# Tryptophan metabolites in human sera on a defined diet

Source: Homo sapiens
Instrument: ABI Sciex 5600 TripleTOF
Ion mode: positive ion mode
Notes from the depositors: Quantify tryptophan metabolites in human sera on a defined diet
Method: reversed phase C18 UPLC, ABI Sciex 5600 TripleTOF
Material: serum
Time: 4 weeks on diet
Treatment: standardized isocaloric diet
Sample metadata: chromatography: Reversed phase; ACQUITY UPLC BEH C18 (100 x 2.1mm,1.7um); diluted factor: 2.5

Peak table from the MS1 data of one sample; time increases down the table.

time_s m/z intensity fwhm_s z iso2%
959 384.266 7.5e1 23 - -
961 423.306 4.2e2 21 - -
961 397.278 1.8e2 23 - -
964 359.357 6.5e2 14 1 -
964 465.413 4.6e2 18 1 -
964 373.318 2.2e2 46 - -
964 475.437 1.8e2 25 - -
964 393.257 1.7e2 18 - -
964 280.268 1.7e2 32 - -
964 385.228 1.4e2 25 - -
964 396.377 1.2e2 30 - -
964 326.417 6.5e1 14 - -
966 402.330 3.9e2 16 - -
966 364.353 3.2e2 94 - -
966 293.316 2.0e2 14 - -
966 385.392 1.3e2 25 - -
966 199.116 1.2e2 83 - -
966 311.184 1.2e2 39 - -
966 234.117 1.0e2 60 - -
966 351.219 8.3e1 18 - -
966 94.072 7.7e1 108 - -
966 264.271 7.4e1 21 - -
966 207.195 7.2e1 21 - -
971 295.298 2.9e2 12 - -
971 332.332 1.1e2 14 - -
971 123.092 8.7e1 28 - -
971 84.965 7.9e1 87 - -
971 153.107 6.2e1 30 - -
973 473.415 2.6e2 25 - -
973 477.454 1.7e2 9 - -
973 475.365 1.3e2 18 - -
973 477.377 9.0e1 34 - -
973 269.167 6.3e1 16 - -
975 250.205 5.9e2 18 - -
975 354.296 5.0e2 9 - -
975 244.219 2.8e2 9 - -
975 266.202 2.5e2 7 - -
975 211.192 2.4e2 9 - -
975 402.814 2.1e2 34 - -
975 193.178 2.0e2 14 - -
